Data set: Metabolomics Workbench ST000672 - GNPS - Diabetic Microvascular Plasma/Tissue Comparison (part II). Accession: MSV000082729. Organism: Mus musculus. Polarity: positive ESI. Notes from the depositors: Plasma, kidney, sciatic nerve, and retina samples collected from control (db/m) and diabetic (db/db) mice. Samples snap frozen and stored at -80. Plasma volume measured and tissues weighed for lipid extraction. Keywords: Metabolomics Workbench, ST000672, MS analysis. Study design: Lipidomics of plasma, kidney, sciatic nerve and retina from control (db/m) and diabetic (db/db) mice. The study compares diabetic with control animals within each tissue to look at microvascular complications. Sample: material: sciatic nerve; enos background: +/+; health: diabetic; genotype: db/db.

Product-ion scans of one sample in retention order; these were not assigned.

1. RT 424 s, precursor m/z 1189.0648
INTENSE (over 50%): [1183.3782, 1183.7145]
MODERATE (15 to 50%): [1120.3595, 1120.6881]
FAINT (up to 15%): [1050.1887, 1087.6665, 1173.2531, 1173.7529, 1178.0353, 1189.0527]

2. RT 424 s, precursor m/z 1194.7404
INTENSE (over 50%): [1183.3812, 1183.7146]
MODERATE (15 to 50%): [1120.3540, 1120.6899, 1189.3881]
FAINT (up to 15%): [1050.1914, 1087.3348, 1087.6632, 1123.7194, 1189.0581]

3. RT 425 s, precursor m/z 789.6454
INTENSE (over 50%): [184.0733, 754.6170, 772.6243]
MODERATE (15 to 50%): [185.0762, 574.5536, 592.5618]
FAINT (up to 15%): [186.0768, 264.2689, 604.5352, 702.5420]

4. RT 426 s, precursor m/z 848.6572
INTENSE (over 50%): [184.0738, 761.5858, 830.6425]
MODERATE (15 to 50%): [650.5766, 663.6086, 668.5957]
FAINT (up to 15%): [264.2679, 341.3114, 747.5977, 760.5714]

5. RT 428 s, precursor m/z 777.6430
INTENSE (over 50%): [385.2740, 386.2775, 392.2923, 636.5419]
MODERATE (15 to 50%): [393.2964]
FAINT (up to 15%): [184.0736, 294.3152, 508.2852, 509.2846, 759.5476]

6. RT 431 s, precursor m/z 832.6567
INTENSE (over 50%): [647.5956, 774.5976, 814.6527]
MODERATE (15 to 50%): [264.2692, 652.6031]
FAINT (up to 15%): [184.0732, 282.2786, 634.5894, 670.6061, 745.5928]

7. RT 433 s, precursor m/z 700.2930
INTENSE (over 50%): [311.2543, 339.2884, 362.2489, 364.2646, 390.2744, 559.5242]
MODERATE (15 to 50%): [313.2746, 337.2729, 561.5166, 647.5130]

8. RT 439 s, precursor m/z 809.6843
INTENSE (over 50%): [791.6560]
MODERATE (15 to 50%): [629.6033]
FAINT (up to 15%): [262.2530, 264.2681, 265.2711, 611.5934, 628.5986, 647.6153]

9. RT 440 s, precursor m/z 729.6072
INTENSE (over 50%): [339.2885, 340.2922, 390.2757, 391.2796, 588.5403]
FAINT (up to 15%): [337.2733, 338.2769, 462.2963, 463.3004, 711.5483]

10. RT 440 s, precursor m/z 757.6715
INTENSE (over 50%): [739.6238]
MODERATE (15 to 50%): [264.2682, 577.5729]
FAINT (up to 15%): [265.2718, 559.5615, 576.5692, 595.5800]

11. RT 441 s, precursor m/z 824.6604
INTENSE (over 50%): [806.6470, 824.6531]
MODERATE (15 to 50%): [626.5861, 644.5934]
FAINT (up to 15%): [262.2531, 264.2681, 614.5856, 628.6015, 662.6060, 683.5844]

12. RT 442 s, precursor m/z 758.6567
INTENSE (over 50%): [184.0735, 578.5825, 596.5953, 740.6275]
MODERATE (15 to 50%): [339.2890]
FAINT (up to 15%): [264.2678, 265.2721, 313.2738, 560.5704, 617.5501]

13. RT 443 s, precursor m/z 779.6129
INTENSE (over 50%): [387.2882, 388.2924, 638.5559]
MODERATE (15 to 50%): [392.2909, 393.2947]
FAINT (up to 15%): [307.2980, 510.2909, 511.3005, 637.5525, 761.5682]

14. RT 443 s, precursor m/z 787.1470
INTENSE (over 50%): [184.0730, 769.6335]
MODERATE (15 to 50%): [768.6350]
FAINT (up to 15%): [185.0755, 264.2697, 588.5695, 589.5716, 606.5753, 607.5812]

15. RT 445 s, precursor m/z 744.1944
INTENSE (over 50%): [184.0734, 603.5317]
FAINT (up to 15%): [404.2781, 406.3098, 537.5197, 629.5430, 629.5645]

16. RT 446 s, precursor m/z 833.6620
INTENSE (over 50%): [833.6613]
MODERATE (15 to 50%): [605.5502, 746.5674]
FAINT (up to 15%): [184.0730, 467.3619, 648.5981, 650.5773, 653.6110, 774.5713, 788.6168]

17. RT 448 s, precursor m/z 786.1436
INTENSE (over 50%): [184.0726]
MODERATE (15 to 50%): [768.6290]
FAINT (up to 15%): [185.0746, 588.5765, 605.5447, 605.6047, 606.5717, 623.6177, 767.6411]

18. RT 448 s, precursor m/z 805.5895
INTENSE (over 50%): [805.5941]
FAINT (up to 15%): [184.0723, 392.2921, 393.2975, 413.3025, 414.3048, 664.5678, 664.5955, 747.6063, 791.6451]

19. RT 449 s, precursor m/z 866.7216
INTENSE (over 50%): [866.7140]
MODERATE (15 to 50%): [790.6506]
FAINT (up to 15%): [59.0638, 184.0718, 185.0760, 262.0498, 610.5998, 628.5987, 681.5761, 808.6606]

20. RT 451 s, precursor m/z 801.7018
INTENSE (over 50%): [621.5996, 639.6094]
MODERATE (15 to 50%): [603.5890, 620.5959, 638.6062, 783.6519]
FAINT (up to 15%): [184.0732, 264.2684, 622.6110, 784.6646]

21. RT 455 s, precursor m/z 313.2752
INTENSE (over 50%): [313.2741]
MODERATE (15 to 50%): [91.0558, 149.0241]
FAINT (up to 15%): [57.0720, 81.0734, 95.0989, 205.0874, 221.1289, 239.2305, 257.2504]

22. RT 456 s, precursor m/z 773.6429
INTENSE (over 50%): [773.6320]
MODERATE (15 to 50%): [184.0742, 632.5666]
FAINT (up to 15%): [185.0764, 631.5584, 755.6411]

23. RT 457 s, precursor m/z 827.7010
INTENSE (over 50%): [809.6665]
MODERATE (15 to 50%): [629.6046, 647.6141]
FAINT (up to 15%): [264.2693, 617.6020, 630.6182, 646.6115, 648.6267, 665.6249, 810.6771]

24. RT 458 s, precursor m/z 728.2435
INTENSE (over 50%): [339.2888, 390.2760]
MODERATE (15 to 50%): [587.5386]
FAINT (up to 15%): [292.2992, 337.2765, 462.2922]

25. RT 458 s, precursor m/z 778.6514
INTENSE (over 50%): [778.6454]
MODERATE (15 to 50%): [387.2889]
FAINT (up to 15%): [184.0746, 262.2539, 264.2683, 392.2926, 598.5875, 605.5496, 616.5931, 637.5504]

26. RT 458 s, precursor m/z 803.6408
INTENSE (over 50%): [803.6392]
MODERATE (15 to 50%): [785.6571]
FAINT (up to 15%): [184.0731, 605.5917, 606.5538, 621.5956, 622.6024, 623.6063, 624.5620, 641.6230]

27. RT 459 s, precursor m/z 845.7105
INTENSE (over 50%): [666.6337, 810.6686, 828.6824]
MODERATE (15 to 50%): [630.6077, 648.6216, 660.5980, 787.6642]
FAINT (up to 15%): [184.0730, 647.6163, 782.6490]

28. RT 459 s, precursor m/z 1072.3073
INTENSE (over 50%): [1072.3077]
MODERATE (15 to 50%): [355.0713]
FAINT (up to 15%): [281.0540, 341.0192, 371.0995, 429.0888, 445.1252, 577.1182, 664.4621, 1037.2461]

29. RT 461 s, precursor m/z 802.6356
INTENSE (over 50%): [784.6520, 802.6406]
MODERATE (15 to 50%): [184.0729, 604.5903, 622.6012]
FAINT (up to 15%): [264.2674, 265.2712, 602.5840, 603.5863, 621.5970]

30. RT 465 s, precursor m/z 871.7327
INTENSE (over 50%): [813.6777]
MODERATE (15 to 50%): [184.0723, 871.7255]

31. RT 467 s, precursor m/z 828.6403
INTENSE (over 50%): [810.6694]
MODERATE (15 to 50%): [630.6091, 648.6221, 666.6329, 793.6696, 811.6794]
FAINT (up to 15%): [184.0727, 631.6204, 647.6105, 768.5178]

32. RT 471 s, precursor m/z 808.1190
INTENSE (over 50%): [628.5951]
MODERATE (15 to 50%): [262.2530, 416.3220, 646.6088, 667.6027]
FAINT (up to 15%): [388.2940, 415.3161, 616.6052, 630.6131, 666.5843]

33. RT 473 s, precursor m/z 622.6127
INTENSE (over 50%): [604.5974]
MODERATE (15 to 50%): [264.2681, 622.6081]
FAINT (up to 15%): [282.2845, 586.5811, 604.5340]

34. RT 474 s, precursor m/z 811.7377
INTENSE (over 50%): [631.6183, 793.6686]
MODERATE (15 to 50%): [613.6082]
FAINT (up to 15%): [262.2525, 264.2685, 265.2716, 612.6042, 615.6227, 630.6158, 649.6297]

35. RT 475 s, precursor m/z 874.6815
INTENSE (over 50%): [689.6406]
MODERATE (15 to 50%): [816.6447]

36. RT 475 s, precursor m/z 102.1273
INTENSE (over 50%): [102.1296]
MODERATE (15 to 50%): [60.0482, 60.0840]
FAINT (up to 15%): [58.0691, 74.0978]

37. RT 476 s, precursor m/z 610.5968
INTENSE (over 50%): [575.5090]
MODERATE (15 to 50%): [313.2678, 337.2738, 355.0783, 575.4804, 592.5622]
FAINT (up to 15%): [311.2496, 313.2852, 331.2858, 339.2974]

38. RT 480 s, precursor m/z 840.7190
INTENSE (over 50%): [184.0737, 822.6782]
MODERATE (15 to 50%): [642.6146, 660.6245]
FAINT (up to 15%): [185.0769, 290.2832, 657.5662, 678.6397, 781.5621, 816.6432]

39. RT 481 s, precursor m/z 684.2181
INTENSE (over 50%): [341.0160, 429.0878]
MODERATE (15 to 50%): [221.0840, 355.0713]
FAINT (up to 15%): [147.0675, 207.0323, 267.0002, 281.0488, 400.9749, 474.9952]

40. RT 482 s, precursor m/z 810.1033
INTENSE (over 50%): [792.6671]
MODERATE (15 to 50%): [630.6158]
FAINT (up to 15%): [262.2529, 264.2684, 392.2945, 417.3373, 418.3406, 612.6020, 648.6254, 668.6011]

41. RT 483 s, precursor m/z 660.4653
INTENSE (over 50%): [262.2493, 642.6121]
MODERATE (15 to 50%): [250.2505, 276.2585, 630.6113]
FAINT (up to 15%): [121.1003]

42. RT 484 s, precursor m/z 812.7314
INTENSE (over 50%): [632.6306, 650.6415]
MODERATE (15 to 50%): [794.6813]
FAINT (up to 15%): [264.2686, 284.2942, 614.6205]

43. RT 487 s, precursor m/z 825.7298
INTENSE (over 50%): [807.6860]
MODERATE (15 to 50%): [645.6331]
FAINT (up to 15%): [264.2683, 265.2719, 627.6240, 644.6306, 663.6497, 684.5989]

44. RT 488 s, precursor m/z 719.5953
INTENSE (over 50%): [719.5855]
FAINT (up to 15%): [59.0642, 184.0729, 185.0789, 421.3171, 578.5010, 578.5241, 599.4749, 604.5351, 702.5168]

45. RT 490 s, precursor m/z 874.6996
INTENSE (over 50%): [689.6410, 816.6434]
FAINT (up to 15%): [184.0730]

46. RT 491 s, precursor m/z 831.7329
INTENSE (over 50%): [813.6866]
MODERATE (15 to 50%): [633.6255, 651.6354]
FAINT (up to 15%): [184.0731, 265.2718, 631.6174, 632.6225, 649.6308, 650.6329, 669.6520]

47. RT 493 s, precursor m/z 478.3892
INTENSE (over 50%): [88.1149, 478.3870]
FAINT (up to 15%): [461.2823]

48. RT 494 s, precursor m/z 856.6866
INTENSE (over 50%): [856.6755]
MODERATE (15 to 50%): [838.6964]
FAINT (up to 15%): [184.0733, 337.2707, 397.3664, 658.6362, 659.5905, 676.6481, 694.6619, 796.5430]

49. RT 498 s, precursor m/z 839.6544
INTENSE (over 50%): [821.7029]
MODERATE (15 to 50%): [659.6525]
FAINT (up to 15%): [264.2689, 265.2724, 641.6411, 658.6483, 677.6589]

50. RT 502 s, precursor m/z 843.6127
INTENSE (over 50%): [184.0732, 825.6973]
MODERATE (15 to 50%): [185.0758, 645.6353, 663.6437]
FAINT (up to 15%): [264.2676, 633.6348, 644.6316, 662.6394, 840.9722]

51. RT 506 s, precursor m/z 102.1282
INTENSE (over 50%): [60.0480, 102.1294]
MODERATE (15 to 50%): [60.0845]
FAINT (up to 15%): [58.0686, 74.0988]

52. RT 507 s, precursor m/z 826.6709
INTENSE (over 50%): [808.7003, 826.6779]
MODERATE (15 to 50%): [646.6481]
FAINT (up to 15%): [184.0737, 264.2699, 278.2839, 628.6335, 664.6555, 685.6083]

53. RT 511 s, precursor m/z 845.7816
INTENSE (over 50%): [184.0726]
MODERATE (15 to 50%): [185.0750, 842.9803]
FAINT (up to 15%): [86.0978, 124.9999, 184.9606, 581.4339]

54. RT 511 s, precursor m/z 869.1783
INTENSE (over 50%): [184.0727, 866.6530]
MODERATE (15 to 50%): [809.5870, 844.6685, 845.6755, 867.6509]
FAINT (up to 15%): [683.5983, 685.5947, 807.5754, 850.7208]

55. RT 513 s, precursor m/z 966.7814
INTENSE (over 50%): [282.2802, 308.2966, 966.7922]
MODERATE (15 to 50%): [280.2610, 561.5252, 587.5378]
FAINT (up to 15%): [310.3140, 589.5520, 698.5060, 726.5378]

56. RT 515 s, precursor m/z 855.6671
INTENSE (over 50%): [714.6407, 844.6741, 855.6626]
MODERATE (15 to 50%): [184.0727, 807.5813, 845.6774]
FAINT (up to 15%): [661.6066, 683.5886, 713.6402]

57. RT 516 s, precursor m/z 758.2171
INTENSE (over 50%): [758.2186]
MODERATE (15 to 50%): [281.0496]
FAINT (up to 15%): [184.0712, 221.0853, 339.2883, 341.0197, 355.0695, 415.0299, 429.0907, 503.1049]

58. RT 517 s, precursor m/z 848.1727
INTENSE (over 50%): [184.0737]
MODERATE (15 to 50%): [185.0768, 186.0774]
FAINT (up to 15%): [125.0000, 187.0806, 662.6107, 663.6187, 844.6800, 844.9822, 845.6814]

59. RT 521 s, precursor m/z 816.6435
INTENSE (over 50%): [675.6260, 816.6522]
MODERATE (15 to 50%): [184.0734]

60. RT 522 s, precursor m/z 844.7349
INTENSE (over 50%): [184.0730]
MODERATE (15 to 50%): [841.9808]
FAINT (up to 15%): [86.0982, 125.0004, 184.8573, 184.9618, 185.1680, 580.4336]

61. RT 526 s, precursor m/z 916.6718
INTENSE (over 50%): [916.6725]
MODERATE (15 to 50%): [858.6902]
FAINT (up to 15%): [184.0737, 733.6082, 857.6008]

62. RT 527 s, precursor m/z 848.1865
INTENSE (over 50%): [184.0733]
MODERATE (15 to 50%): [185.0768, 186.0790]
FAINT (up to 15%): [125.0017, 187.0799, 662.6141, 663.6171, 761.5775, 813.6837, 844.6894]

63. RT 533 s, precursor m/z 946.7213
INTENSE (over 50%): [946.7203]
MODERATE (15 to 50%): [859.6950]
FAINT (up to 15%): [184.0732, 845.6800, 858.6891]

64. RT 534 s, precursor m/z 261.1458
INTENSE (over 50%): [98.9776, 160.0354]
MODERATE (15 to 50%): [140.0011, 159.0360, 201.0942, 261.1476]
FAINT (up to 15%): [99.9800, 141.0088, 158.9901]

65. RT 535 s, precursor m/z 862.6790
INTENSE (over 50%): [827.7083]
MODERATE (15 to 50%): [184.0729, 545.4532, 547.4686, 571.4684, 573.4841, 575.5010, 601.5159, 845.7132]
FAINT (up to 15%): [844.6727]

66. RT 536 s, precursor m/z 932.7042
INTENSE (over 50%): [874.7134]
MODERATE (15 to 50%): [845.6788]
FAINT (up to 15%): [184.0729, 831.6626, 844.6736, 873.7093]

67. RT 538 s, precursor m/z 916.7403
INTENSE (over 50%): [858.6876]
MODERATE (15 to 50%): [881.7457, 916.7508]
FAINT (up to 15%): [184.0718, 601.5082, 899.7497]

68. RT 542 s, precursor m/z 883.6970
INTENSE (over 50%): [872.7061]
MODERATE (15 to 50%): [873.7106, 883.6950]
FAINT (up to 15%): [184.0728, 711.6217, 835.6118]

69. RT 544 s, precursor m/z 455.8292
INTENSE (over 50%): [321.2090]
MODERATE (15 to 50%): [407.3182, 455.8308]

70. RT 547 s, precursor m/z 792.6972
INTENSE (over 50%): [575.5001, 607.5558, 651.5367]
MODERATE (15 to 50%): [88.1136, 184.0746, 606.5509, 734.5629, 775.6019]
FAINT (up to 15%): [339.2877, 677.6349]

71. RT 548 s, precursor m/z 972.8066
INTENSE (over 50%): [872.7086, 873.7098]
FAINT (up to 15%): [184.0714, 590.4471, 853.5834, 871.6996, 912.6230, 912.6614, 928.6495, 937.7408]

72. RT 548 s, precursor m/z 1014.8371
INTENSE (over 50%): [872.7066, 1014.8431]
MODERATE (15 to 50%): [954.6939]
FAINT (up to 15%): [184.0736, 997.8297]

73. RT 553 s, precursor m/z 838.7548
INTENSE (over 50%): [547.4699, 551.5021, 577.5174]
MODERATE (15 to 50%): [521.4570, 549.4857, 565.4797, 597.4835, 778.5841, 821.7042]
FAINT (up to 15%): [779.6111]

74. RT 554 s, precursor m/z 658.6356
INTENSE (over 50%): [640.6248]
MODERATE (15 to 50%): [360.3510]
FAINT (up to 15%): [658.6376]

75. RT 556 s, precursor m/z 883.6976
INTENSE (over 50%): [872.7032]
MODERATE (15 to 50%): [873.7071]
FAINT (up to 15%): [184.0724, 711.6218, 835.6099]

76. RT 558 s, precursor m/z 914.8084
INTENSE (over 50%): [601.5172, 615.4961, 617.5114]
MODERATE (15 to 50%): [599.5013, 897.7484]
FAINT (up to 15%): [339.2885, 453.4279, 603.5274, 717.6730, 879.7394]

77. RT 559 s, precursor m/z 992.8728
INTENSE (over 50%): [974.8354]
MODERATE (15 to 50%): [548.5386]
FAINT (up to 15%): [264.2683, 427.3056, 530.5273]

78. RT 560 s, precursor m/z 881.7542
INTENSE (over 50%): [872.7055, 873.7057]
MODERATE (15 to 50%): [184.0745, 599.5005, 822.6081, 838.6268]
FAINT (up to 15%): [698.6138, 740.6599, 864.6859, 874.7101]

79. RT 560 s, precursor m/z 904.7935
INTENSE (over 50%): [869.7556]
MODERATE (15 to 50%): [587.5012, 603.5292, 846.6843]
FAINT (up to 15%): [575.5019, 577.5199, 589.5144, 601.5132, 613.5188, 631.4876]

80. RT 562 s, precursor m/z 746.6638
INTENSE (over 50%): [184.0723, 605.5472]
MODERATE (15 to 50%): [425.3929, 631.5612, 729.6405]
FAINT (up to 15%): [125.0014, 339.2908, 361.2723, 604.5261, 711.6212]

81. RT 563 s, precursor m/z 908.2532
INTENSE (over 50%): [908.2507]
MODERATE (15 to 50%): [725.6402, 849.6201]
FAINT (up to 15%): [357.0701, 431.0867, 577.5255, 608.4979, 872.7567, 894.6758, 895.6902]

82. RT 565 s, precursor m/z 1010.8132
INTENSE (over 50%): [992.8463]
FAINT (up to 15%): [264.2690, 313.2750, 549.4847, 574.5532, 592.5668, 602.5873, 620.5989]

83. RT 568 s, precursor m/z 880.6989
INTENSE (over 50%): [563.5009, 577.5177, 589.5173, 821.5985, 845.7562, 863.6741]
MODERATE (15 to 50%): [551.5045, 591.5300, 697.6083, 863.7654]

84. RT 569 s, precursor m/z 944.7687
INTENSE (over 50%): [886.7214, 944.7799]
FAINT (up to 15%): [184.0731, 599.5012, 627.5358, 909.7872]

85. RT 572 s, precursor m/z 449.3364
INTENSE (over 50%): [449.3371]
MODERATE (15 to 50%): [59.0638]
FAINT (up to 15%): [269.2239, 321.2093]

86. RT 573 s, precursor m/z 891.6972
INTENSE (over 50%): [578.5190, 592.4985, 618.5141, 874.7513]
MODERATE (15 to 50%): [576.5053, 577.5150, 591.4957, 604.5333, 617.5113]
FAINT (up to 15%): [575.5003]

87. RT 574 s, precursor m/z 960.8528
INTENSE (over 50%): [873.7088]
MODERATE (15 to 50%): [960.8461]
FAINT (up to 15%): [184.0728, 872.7050]

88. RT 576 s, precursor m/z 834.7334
INTENSE (over 50%): [575.5006, 577.5146, 603.5310]
FAINT (up to 15%): [88.1132, 184.0725, 523.4679, 549.4825, 561.4435, 605.5471, 817.6885]

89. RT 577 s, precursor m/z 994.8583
INTENSE (over 50%): [976.8482, 994.8501]
MODERATE (15 to 50%): [576.5670]
FAINT (up to 15%): [264.2680, 548.5349, 550.5524, 604.6176, 853.8002, 909.7227, 936.7363]

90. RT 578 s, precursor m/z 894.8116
INTENSE (over 50%): [577.5180, 597.4832, 598.4901, 599.4957, 877.7198]
MODERATE (15 to 50%): [575.5020, 596.4755, 603.5336, 605.5484, 835.6171]

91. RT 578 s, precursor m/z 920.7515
INTENSE (over 50%): [603.5325]
MODERATE (15 to 50%): [885.7883]
FAINT (up to 15%): [575.4974, 601.5172, 605.5474, 621.5355, 903.7969]

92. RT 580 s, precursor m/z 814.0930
INTENSE (over 50%): [184.0732]
FAINT (up to 15%): [125.0015, 633.6334, 740.6785, 795.6883, 811.0796]

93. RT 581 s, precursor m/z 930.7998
INTENSE (over 50%): [872.7046]
FAINT (up to 15%): [184.0731, 597.4847, 601.5151, 617.5243, 631.5266, 633.4936, 633.5439, 635.5000, 913.7563]

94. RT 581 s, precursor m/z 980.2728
INTENSE (over 50%): [980.2703]
FAINT (up to 15%): [221.0856, 281.0556, 341.0151, 355.0690, 429.0855, 503.1021, 897.6718, 963.7180, 963.7483]

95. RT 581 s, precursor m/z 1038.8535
INTENSE (over 50%): [1020.8768]
MODERATE (15 to 50%): [602.5841, 620.5952]
FAINT (up to 15%): [264.2691, 577.5161, 604.6036, 638.6033, 951.7510]

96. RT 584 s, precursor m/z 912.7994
INTENSE (over 50%): [912.7902]
MODERATE (15 to 50%): [88.1132]
FAINT (up to 15%): [184.0733, 599.5023, 601.5156, 613.4850, 615.4903, 895.7291, 900.7329, 909.8862]

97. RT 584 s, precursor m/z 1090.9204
INTENSE (over 50%): [1072.9038, 1090.9106]
FAINT (up to 15%): [264.2676, 628.6001, 646.6101, 648.6226]

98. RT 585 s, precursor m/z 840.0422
INTENSE (over 50%): [88.1143, 578.5132, 579.5230]
MODERATE (15 to 50%): [89.1162, 184.0728, 552.4960, 566.4783, 580.5123, 780.5935, 822.7249]

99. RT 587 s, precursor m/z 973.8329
INTENSE (over 50%): [872.7050, 886.7213]
FAINT (up to 15%): [184.0732, 973.8270]

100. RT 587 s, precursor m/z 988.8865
INTENSE (over 50%): [901.7408]
MODERATE (15 to 50%): [988.8783]
FAINT (up to 15%): [88.1135, 184.0725, 873.7144, 887.7197, 900.7369]

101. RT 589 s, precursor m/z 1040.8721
INTENSE (over 50%): [1040.8663]
MODERATE (15 to 50%): [577.5124]
FAINT (up to 15%): [313.2747, 339.2895, 341.3083, 429.3181, 579.5338, 622.6096, 640.6212, 1022.8764]

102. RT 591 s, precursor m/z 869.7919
INTENSE (over 50%): [572.4744, 574.4895, 576.5049, 596.4747, 852.7124]
MODERATE (15 to 50%): [571.4702, 573.4855, 575.5017, 598.4894, 602.5205]

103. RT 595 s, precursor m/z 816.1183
INTENSE (over 50%): [184.0746]
FAINT (up to 15%): [125.0023, 185.0775, 519.4411, 521.4553, 601.5074, 799.6787]

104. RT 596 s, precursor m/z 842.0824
INTENSE (over 50%): [184.0776, 571.4739, 577.5325]
MODERATE (15 to 50%): [535.4789, 545.4406, 547.4697, 561.4813, 569.4676, 575.4860, 657.5522]

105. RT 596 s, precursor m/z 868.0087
INTENSE (over 50%): [88.1131, 523.4692, 569.4524, 570.4749, 571.4683, 595.4688, 597.4810, 597.5073, 599.5085, 850.6926]

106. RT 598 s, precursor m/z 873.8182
INTENSE (over 50%): [574.4885, 575.4948, 576.4999, 600.5031, 601.5104, 602.5157, 856.7358]
MODERATE (15 to 50%): [573.4838, 577.5087, 599.4973]

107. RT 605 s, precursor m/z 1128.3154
INTENSE (over 50%): [1128.3120]
FAINT (up to 15%): [281.0503, 341.0169, 355.0701, 429.0874, 503.1171, 1095.2617, 1109.9376, 1110.9598, 1111.3096]

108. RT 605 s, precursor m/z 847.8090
INTENSE (over 50%): [548.4709, 549.4824, 550.4854, 573.4825, 574.4862, 575.4973, 576.5009, 602.5176]
MODERATE (15 to 50%): [547.4677, 830.7255]

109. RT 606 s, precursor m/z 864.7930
INTENSE (over 50%): [864.7878]
FAINT (up to 15%): [88.1123, 548.4752, 551.5025, 576.4926, 577.5385, 591.4896, 605.5448, 847.7194, 861.9744]

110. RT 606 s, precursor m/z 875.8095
INTENSE (over 50%): [575.4951, 576.5012, 577.5090, 578.5124, 602.5170, 603.5252, 604.5274, 858.7496]
MODERATE (15 to 50%): [574.4902, 601.5099]

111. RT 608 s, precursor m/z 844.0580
INTENSE (over 50%): [184.0726]
MODERATE (15 to 50%): [547.4692, 573.4924, 601.5217, 659.6069, 827.7046]
FAINT (up to 15%): [124.9994, 599.4893, 659.5838, 827.7385]

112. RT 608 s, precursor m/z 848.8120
INTENSE (over 50%): [550.4899, 551.4932, 574.4895, 575.4954, 576.5045, 577.5087]
MODERATE (15 to 50%): [548.4749, 549.4830, 603.5253, 831.7330]

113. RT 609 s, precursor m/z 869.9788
INTENSE (over 50%): [573.4828, 851.7224]
MODERATE (15 to 50%): [184.0735, 571.4686, 597.4706, 599.4998, 851.6516, 852.6981, 853.7288]
FAINT (up to 15%): [604.5493]

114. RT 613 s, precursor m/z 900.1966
INTENSE (over 50%): [600.5035, 601.5152, 602.5180]
MODERATE (15 to 50%): [599.4999, 882.7574]
FAINT (up to 15%): [603.5318, 604.5343, 864.7466]

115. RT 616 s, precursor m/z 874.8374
INTENSE (over 50%): [575.5009, 577.5151, 601.5157, 603.5306]
MODERATE (15 to 50%): [857.7557]
FAINT (up to 15%): [263.2379, 265.2532, 339.2902, 573.4870, 839.7462]

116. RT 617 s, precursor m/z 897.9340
INTENSE (over 50%): [600.5001, 880.7429]
MODERATE (15 to 50%): [551.4996, 552.5059, 575.5000, 598.4904, 599.5014, 601.5199, 602.5218, 624.5029]

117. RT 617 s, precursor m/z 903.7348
INTENSE (over 50%): [602.5189, 603.5242, 604.5296]
MODERATE (15 to 50%): [605.5394, 606.5428, 886.7772]
FAINT (up to 15%): [601.5139, 868.7736]

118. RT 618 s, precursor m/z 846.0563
INTENSE (over 50%): [184.0723, 573.4822, 575.5096]
MODERATE (15 to 50%): [547.4719, 548.4643, 549.4877, 574.4771, 574.4973, 601.5101, 842.9874]
